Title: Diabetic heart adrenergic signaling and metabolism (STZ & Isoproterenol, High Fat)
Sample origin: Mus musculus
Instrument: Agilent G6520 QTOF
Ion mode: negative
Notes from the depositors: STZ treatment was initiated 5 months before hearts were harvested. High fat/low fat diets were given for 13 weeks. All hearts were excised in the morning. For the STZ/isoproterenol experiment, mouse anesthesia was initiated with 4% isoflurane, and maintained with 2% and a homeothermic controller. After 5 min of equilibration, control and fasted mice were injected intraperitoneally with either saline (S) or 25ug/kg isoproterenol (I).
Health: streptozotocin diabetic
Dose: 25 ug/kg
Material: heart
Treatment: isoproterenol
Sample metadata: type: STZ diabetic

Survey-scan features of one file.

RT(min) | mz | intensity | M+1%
9.16 | 689.985 | 5.3e3 | 23
9.18 | 564.974 | 3.4e4 | 14
9.18 | 836.978 | 9.4e3 | 27
9.18 | 983.967 | 4.9e3 | 21
9.20 | 711.966 | 1.4e4 | 20
9.20 | 858.958 | 8.5e3 | 21
9.23 | 439.036 | 2.3e4 | -
9.23 | 196.017 | 1.9e4 | 9
9.23 | 151.992 | 1.0e4 | -
9.23 | 586.027 | 8.7e3 | 19
9.25 | 475.939 | 5.4e3 | 13
9.26 | 178.007 | 2.0e4 | 8
9.26 | 496.993 | 7.4e3 | -
9.28 | 181.955 | 1.3e4 | -
9.28 | 607.081 | 7.1e3 | 19
9.28 | 183.952 | 5.1e3 | -
9.30 | 292.044 | 8.6e4 | 11
9.30 | 314.025 | 1.0e4 | 15
9.30 | 321.069 | 5.8e3 | 15
9.31 | 460.089 | 2.0e4 | 21
9.33 | 131.074 | 2.9e4 | -
9.35 | 128.029 | 2.4e4 | -
9.35 | 174.078 | 2.0e4 | -
9.35 | 350.000 | 1.1e4 | 11
9.35 | 109.033 | 8.9e3 | -
9.36 | 145.053 | 6.1e5 | 6
9.36 | 127.043 | 6.9e4 | -
9.36 | 518.046 | 8.4e3 | -
9.36 | 628.139 | 6.5e3 | -
9.40 | 313.098 | 1.1e5 | 13
9.40 | 371.054 | 1.5e4 | -
9.40 | 342.123 | 8.4e3 | -
9.40 | 503.124 | 7.2e3 | -
9.40 | 978.619 | 6.7e3 | 58
9.40 | 482.072 | 5.5e3 | -
9.41 | 227.052 | 1.6e4 | 13
9.41 | 481.144 | 1.6e4 | -
9.43 | 203.009 | 3.9e4 | 7
9.43 | 335.079 | 2.1e4 | 15
9.43 | 539.103 | 7.9e3 | -
9.45 | 124.990 | 1.2e4 | -
9.45 | 373.050 | 5.5e3 | -
9.46 | 249.032 | 5.9e3 | 11
9.48 | 205.006 | 1.3e4 | -
9.48 | 568.245 | 1.1e4 | 37
9.48 | 393.035 | 5.9e3 | 19
9.50 | 167.033 | 8.0e4 | 7
9.50 | 357.060 | 1.0e4 | 18
9.51 | 207.028 | 1.1e4 | 8
9.55 | 224.990 | 1.1e4 | -
9.58 | 103.033 | 8.4e3 | -
9.76 | 141.007 | 1.7e4 | 6
9.76 | 894.562 | 8.3e3 | -
9.81 | 188.928 | 1.3e4 | -
9.81 | 122.959 | 8.9e3 | -
9.83 | 246.885 | 5.6e3 | -
9.84 | 59.009 | 5.9e3 | -
9.89 | 104.028 | 6.0e3 | -
10.08 | 325.091 | 6.9e3 | 17
10.09 | 131.037 | 1.1e4 | 8
10.09 | 212.008 | 5.2e3 | -
10.21 | 154.052 | 4.0e4 | -
10.23 | 747.488 | 6.0e4 | 44
10.24 | 235.026 | 4.9e3 | 14
10.26 | 773.502 | 7.1e3 | 48
10.34 | 762.478 | 2.2e4 | -
10.34 | 868.531 | 2.0e4 | 54
10.34 | 270.783 | 5.7e3 | -
10.39 | 268.787 | 9.1e3 | -
10.39 | 232.106 | 6.7e3 | 13
10.41 | 92.921 | 7.4e3 | -
10.41 | 266.789 | 6.2e3 | -
10.41 | 699.448 | 5.0e3 | 50
10.42 | 145.045 | 2.7e4 | 8
10.42 | 763.482 | 1.1e4 | -
10.42 | 300.024 | 8.0e3 | 15
10.42 | 94.918 | 5.1e3 | -
10.42 | 871.531 | 5.0e3 | 32
10.49 | 845.505 | 5.2e3 | -
10.56 | 188.928 | 8.7e3 | -
10.59 | 192.996 | 5.6e3 | 11
10.64 | 171.017 | 7.1e3 | -
10.64 | 246.885 | 5.4e3 | -
10.66 | 146.973 | 6.0e3 | -
10.66 | 148.974 | 6.0e3 | -
10.67 | 187.031 | 1.1e6 | 7
10.67 | 186.035 | 2.7e5 | -
10.67 | 115.013 | 8.4e4 | 4
10.67 | 1009.991 | 3.1e4 | 24
10.67 | 108.983 | 7.3e3 | -
10.67 | 223.007 | 6.8e3 | 10
10.69 | 114.017 | 2.2e4 | -
10.69 | 220.999 | 1.1e4 | -
10.69 | 110.998 | 8.0e3 | -
10.69 | 89.018 | 5.8e3 | -
10.71 | 922.585 | 8.8e3 | -
10.74 | 103.033 | 1.4e4 | -
10.74 | 181.039 | 6.3e3 | -
10.76 | 59.009 | 7.0e3 | -
10.77 | 201.045 | 1.0e5 | 9
10.77 | 200.050 | 2.3e4 | -
10.79 | 287.044 | 8.0e3 | 17
10.84 | 189.029 | 3.0e4 | 8
10.84 | 122.959 | 6.8e3 | -
10.84 | 129.010 | 5.0e3 | -
10.87 | 965.966 | 6.5e3 | 26
10.95 | 316.106 | 1.0e4 | 17
10.97 | 240.073 | 1.2e4 | 12
10.97 | 300.092 | 6.0e3 | -
10.99 | 218.092 | 6.6e5 | 10
10.99 | 445.181 | 4.3e4 | 20
10.99 | 146.073 | 3.9e4 | 7
10.99 | 437.193 | 1.4e4 | -
10.99 | 276.047 | 1.4e4 | 14
10.99 | 549.153 | 1.3e4 | 29
10.99 | 226.077 | 1.2e4 | 12
10.99 | 254.067 | 1.2e4 | 13
10.99 | 88.034 | 1.1e4 | 7
10.99 | 444.185 | 9.9e3 | -
10.99 | 244.087 | 7.9e3 | 15
10.99 | 452.158 | 7.0e3 | 42
10.99 | 548.155 | 5.7e3 | -
11.00 | 322.063 | 2.6e4 | 17
11.00 | 438.159 | 9.5e3 | 28
11.00 | 321.066 | 6.4e3 | -
11.07 | 243.052 | 9.4e3 | -
11.10 | 309.097 | 5.6e4 | 14
11.15 | 150.008 | 5.7e3 | 8
11.17 | 128.027 | 6.2e4 | 6
11.39 | 469.081 | 5.4e3 | -
11.47 | 173.093 | 1.5e4 | 10
11.47 | 788.493 | 1.2e4 | -
11.52 | 217.071 | 2.2e4 | -
11.65 | 789.498 | 6.1e3 | -
11.67 | 187.061 | 7.8e3 | 12
11.83 | 225.087 | 1.3e4 | 14
11.87 | 151.016 | 1.5e5 | 7
11.87 | 108.012 | 9.0e3 | -
12.21 | 135.021 | 6.5e4 | 6
12.21 | 279.038 | 8.6e3 | 10
12.26 | 203.091 | 5.1e3 | 15
12.41 | 245.029 | 2.4e4 | 7
12.55 | 179.045 | 6.8e3 | 10
12.55 | 359.975 | 5.5e3 | -
12.56 | 286.045 | 6.9e4 | 11
12.56 | 166.007 | 2.1e4 | 6
12.56 | 324.000 | 5.2e3 | 26
12.60 | 195.039 | 8.7e3 | 10
12.60 | 145.088 | 7.9e3 | -
12.76 | 59.009 | 8.3e3 | -
12.83 | 220.874 | 9.7e3 | -
12.93 | 138.932 | 5.0e3 | -
13.03 | 154.909 | 5.3e3 | -
13.06 | 236.848 | 1.1e4 | -
13.33 | 324.077 | 5.6e3 | -
13.79 | 167.010 | 1.9e4 | 9
13.94 | 154.002 | 1.8e4 | 6
13.94 | 362.945 | 9.9e3 | 12
13.94 | 378.919 | 9.0e3 | 11
13.96 | 132.021 | 3.1e5 | 5
13.96 | 303.008 | 4.1e4 | 10
13.96 | 169.975 | 3.8e4 | 5
13.96 | 287.035 | 2.0e4 | 12
13.96 | 340.964 | 9.5e3 | 12
13.96 | 114.012 | 8.6e3 | -
13.96 | 324.990 | 8.1e3 | 11
13.96 | 88.034 | 6.1e3 | -
13.97 | 114.996 | 2.0e4 | 7
13.99 | 71.008 | 5.4e3 | -
14.02 | 317.024 | 3.0e4 | 12
14.02 | 301.050 | 1.3e4 | 11
14.02 | 354.979 | 1.0e4 | 11
14.02 | 339.005 | 8.3e3 | 14
14.02 | 376.959 | 7.3e3 | 12
14.09 | 146.036 | 4.1e5 | 6
14.09 | 128.027 | 5.4e4 | -
14.09 | 102.049 | 5.0e4 | 8
14.09 | 183.991 | 4.5e4 | 7
14.09 | 331.039 | 3.8e4 | 13
14.09 | 168.017 | 2.2e4 | 7
14.09 | 315.065 | 1.7e4 | 12
14.09 | 368.993 | 1.7e4 | 13
14.09 | 353.020 | 1.4e4 | 13
14.09 | 390.975 | 1.1e4 | 16
14.09 | 406.949 | 1.0e4 | 13
14.32 | 236.848 | 5.6e3 | -
14.42 | 428.007 | 6.9e3 | 15
14.45 | 540.031 | 7.1e3 | 19
14.52 | 220.875 | 6.5e3 | -
15.08 | 239.021 | 5.6e3 | 14
15.38 | 289.100 | 5.5e3 | 17
15.43 | 445.033 | 1.9e4 | 16
15.46 | 387.099 | 5.2e3 | -
15.68 | 344.015 | 8.6e3 | 14
15.70 | 306.061 | 9.1e4 | 13
15.70 | 272.074 | 5.2e3 | 14
15.71 | 168.032 | 6.0e3 | -
15.73 | 328.042 | 6.5e3 | -
15.75 | 308.059 | 6.1e3 | -
16.29 | 140.002 | 1.1e4 | -
18.27 | 425.061 | 9.1e3 | 21
18.43 | 154.937 | 6.2e3 | -
18.45 | 318.061 | 2.1e4 | -
18.52 | 172.947 | 8.9e3 | -
18.52 | 286.897 | 6.8e3 | -
18.55 | 232.911 | 1.9e4 | -
18.62 | 224.010 | 4.6e4 | 8
18.63 | 123.999 | 1.6e4 | -
18.73 | 188.045 | 1.1e4 | 17
18.76 | 218.054 | 5.2e3 | -
18.78 | 613.114 | 9.1e3 | 25
18.83 | 174.030 | 5.0e4 | 15
18.83 | 130.042 | 1.1e4 | -
18.86 | 204.038 | 6.5e3 | -
18.88 | 606.049 | 3.1e4 | 20
18.91 | 147.020 | 1.7e4 | -
18.91 | 129.010 | 5.7e3 | -
18.93 | 399.081 | 1.3e4 | 16
18.96 | 289.020 | 1.2e4 | -
18.96 | 117.010 | 5.7e3 | -
18.98 | 187.086 | 4.9e3 | 15
19.01 | 135.019 | 1.8e4 | -
19.01 | 314.950 | 8.0e3 | -
19.01 | 349.005 | 6.5e3 | 13
19.01 | 154.985 | 5.1e3 | -
19.03 | 274.010 | 4.3e4 | -
19.03 | 308.976 | 1.3e4 | 20
19.03 | 137.018 | 9.6e3 | -
19.05 | 133.005 | 2.9e5 | 5
19.05 | 275.007 | 1.7e5 | 9
19.05 | 71.008 | 2.3e4 | -
19.05 | 279.020 | 1.0e4 | -
19.06 | 114.995 | 1.0e5 | 5
19.06 | 159.000 | 6.9e3 | -
19.08 | 236.975 | 1.3e4 | 14
19.30 | 560.056 | 3.6e4 | 18
19.36 | 138.970 | 1.3e4 | -
19.38 | 228.999 | 8.5e4 | 6
19.38 | 96.962 | 2.1e4 | -
19.38 | 459.010 | 1.9e4 | 14
19.38 | 384.948 | 1.1e4 | 17
19.39 | 270.952 | 7.5e3 | 14
19.39 | 306.973 | 6.1e3 | 12
19.41 | 784.118 | 4.3e4 | 34
19.43 | 401.006 | 2.3e4 | 9
19.46 | 170.995 | 1.1e5 | 4
19.46 | 343.003 | 1.8e4 | 9
19.46 | 248.969 | 6.6e3 | -
19.46 | 192.976 | 5.6e3 | 10
19.48 | 326.945 | 1.7e4 | 15
19.48 | 212.949 | 5.7e3 | 11
19.53 | 265.028 | 1.4e4 | -
19.56 | 357.071 | 3.0e4 | -
19.56 | 289.017 | 1.3e4 | 10
19.56 | 172.996 | 4.9e3 | -
19.58 | 259.008 | 2.4e4 | 9
19.58 | 210.989 | 8.2e3 | -
19.61 | 309.085 | 5.5e3 | 18
19.64 | 382.082 | 1.2e5 | 17
19.66 | 134.037 | 5.1e3 | -
19.73 | 252.901 | 6.6e3 | -
19.73 | 118.933 | 5.2e3 | -
19.76 | 709.082 | 9.5e3 | 30
19.79 | 305.052 | 1.3e4 | 28
19.79 | 304.044 | 7.5e3 | -
19.79 | 236.009 | 6.0e3 | -
19.81 | 611.119 | 1.7e5 | 25
19.81 | 323.012 | 1.8e4 | 12
19.83 | 633.099 | 2.0e4 | 31
19.83 | 306.059 | 1.3e4 | 12
19.84 | 649.072 | 8.4e3 | 31
19.88 | 288.932 | 7.2e3 | -
19.96 | 232.911 | 1.8e4 | -
19.96 | 286.896 | 6.0e3 | -
20.01 | 244.998 | 6.2e3 | 10
20.09 | 403.995 | 9.3e3 | 15
20.11 | 368.019 | 2.0e4 | 15
20.12 | 501.988 | 1.7e4 | 26
20.12 | 715.071 | 1.3e4 | 28
20.12 | 383.992 | 7.8e3 | 16
20.14 | 346.039 | 5.8e5 | 12
20.14 | 693.090 | 7.9e4 | 25
20.14 | 361.057 | 2.6e4 | -
20.14 | 424.013 | 1.9e4 | 18
20.14 | 405.998 | 9.4e3 | 16
20.14 | 134.038 | 7.5e3 | -
20.14 | 708.108 | 6.9e3 | 20
20.14 | 210.988 | 5.1e3 | -
20.14 | 731.045 | 4.9e3 | 30
20.17 | 558.041 | 2.2e4 | 25
20.19 | 444.012 | 5.2e4 | 13
20.19 | 465.992 | 1.4e4 | 14
20.19 | 503.977 | 9.4e3 | -
20.19 | 481.968 | 5.7e3 | 13
20.24 | 112.929 | 3.3e4 | 2
20.29 | 254.966 | 5.7e3 | -
20.32 | 216.916 | 1.6e4 | -
20.36 | 176.925 | 1.1e4 | -
20.37 | 254.900 | 9.1e3 | -
20.39 | 198.906 | 9.5e3 | -
20.39 | 334.862 | 7.1e3 | -
20.39 | 194.933 | 5.0e3 | -
20.41 | 236.890 | 1.6e4 | 9
20.47 | 174.936 | 1.3e4 | -
20.47 | 314.873 | 9.7e3 | -
20.69 | 296.856 | 6.8e3 | -
20.89 | 252.910 | 5.7e3 | -
20.92 | 294.867 | 6.8e3 | -
20.94 | 234.901 | 1.5e4 | -
20.99 | 312.876 | 9.5e3 | -
21.14 | 306.061 | 6.2e3 | 17
21.38 | 232.911 | 2.2e4 | -
21.38 | 286.897 | 7.4e3 | -
21.50 | 362.033 | 5.9e4 | 13
21.50 | 384.014 | 5.1e3 | -
21.52 | 272.868 | 1.6e4 | -
21.55 | 710.068 | 9.0e3 | 27
21.62 | 369.004 | 3.7e4 | -
21.62 | 406.983 | 1.2e4 | 18
21.63 | 424.997 | 2.1e4 | 20
21.63 | 502.972 | 2.0e4 | 25
21.63 | 384.976 | 1.3e4 | -
21.63 | 135.022 | 7.0e3 | 14
21.63 | 580.947 | 5.1e3 | 31
21.65 | 347.023 | 5.7e5 | 13
21.65 | 695.058 | 7.5e4 | 26
21.65 | 1043.095 | 6.2e3 | 38
21.65 | 210.989 | 5.9e3 | 6
21.65 | 733.012 | 5.0e3 | 28
21.68 | 717.039 | 1.7e4 | -
21.70 | 370.006 | 5.1e3 | -
21.73 | 404.979 | 6.4e3 | -
21.77 | 446.946 | 2.1e4 | 27
21.80 | 194.894 | 6.0e4 | -
21.80 | 134.885 | 2.4e4 | -
21.80 | 116.920 | 1.1e4 | -
21.80 | 196.892 | 5.6e3 | -
21.82 | 272.868 | 3.3e4 | -
21.82 | 176.884 | 1.4e4 | -
21.82 | 195.894 | 1.1e4 | -
21.82 | 136.882 | 8.7e3 | 13
21.82 | 273.868 | 7.4e3 | -
21.83 | 350.843 | 7.2e3 | 28
21.96 | 289.052 | 6.9e4 | 13
21.96 | 271.042 | 6.0e4 | 12
21.96 | 336.000 | 7.1e3 | -
21.96 | 155.036 | 5.7e3 | -
21.98 | 405.054 | 1.0e4 | 14
22.00 | 662.129 | 1.9e4 | 26
22.01 | 298.054 | 1.2e5 | 10
22.01 | 358.017 | 8.6e3 | -
22.01 | 320.035 | 6.6e3 | 11
22.01 | 330.559 | 6.0e3 | 30
22.10 | 232.911 | 1.8e4 | -
22.11 | 286.897 | 5.3e3 | 14
22.16 | 205.023 | 1.0e4 | 10
22.31 | 373.954 | 8.0e3 | -
22.33 | 192.011 | 1.5e4 | -
22.33 | 197.028 | 1.2e4 | -
22.33 | 293.982 | 9.3e3 | -
22.36 | 111.001 | 4.6e4 | 8
22.36 | 294.978 | 3.3e4 | 16
22.38 | 191.008 | 2.2e5 | -
22.38 | 372.953 | 4.3e4 | -
22.38 | 172.996 | 7.2e3 | -
22.43 | 371.956 | 9.9e3 | -
22.43 | 450.927 | 6.5e3 | -
22.46 | 619.993 | 6.4e3 | 22
22.48 | 742.038 | 8.2e3 | 34
22.66 | 129.010 | 1.1e4 | -
23.03 | 286.897 | 7.1e3 | -
24.00 | 426.003 | 8.0e4 | 13
24.02 | 447.983 | 9.2e3 | 15
24.62 | 308.491 | 1.6e4 | -
24.62 | 208.523 | 8.5e3 | -
24.63 | 260.499 | 9.4e3 | 25
24.63 | 522.009 | 9.1e3 | 29
24.63 | 134.038 | 7.3e3 | 8
24.65 | 462.046 | 1.6e5 | 17
24.65 | 230.517 | 3.9e4 | 20
24.65 | 484.026 | 2.1e4 | 18
24.68 | 292.876 | 6.2e3 | -
25.61 | 154.937 | 1.1e4 | -
25.68 | 172.947 | 1.5e4 | -
25.88 | 258.907 | 7.3e3 | -
25.96 | 336.881 | 5.6e3 | -
26.06 | 744.052 | 5.7e3 | 32
26.13 | 426.001 | 1.9e4 | 15
26.59 | 232.911 | 2.5e4 | -
26.67 | 286.896 | 8.5e3 | -
26.79 | 208.922 | 5.7e3 | -
26.87 | 325.016 | 9.1e3 | 24
26.87 | 289.042 | 6.6e3 | 24
26.91 | 211.067 | 3.3e4 | 16
26.91 | 93.028 | 2.1e4 | 8
26.91 | 59.009 | 9.8e3 | -
26.91 | 271.086 | 9.1e3 | 23
26.99 | 591.267 | 5.4e3 | 37
26.99 | 248.959 | 5.2e3 | -
27.09 | 285.083 | 1.3e4 | 28
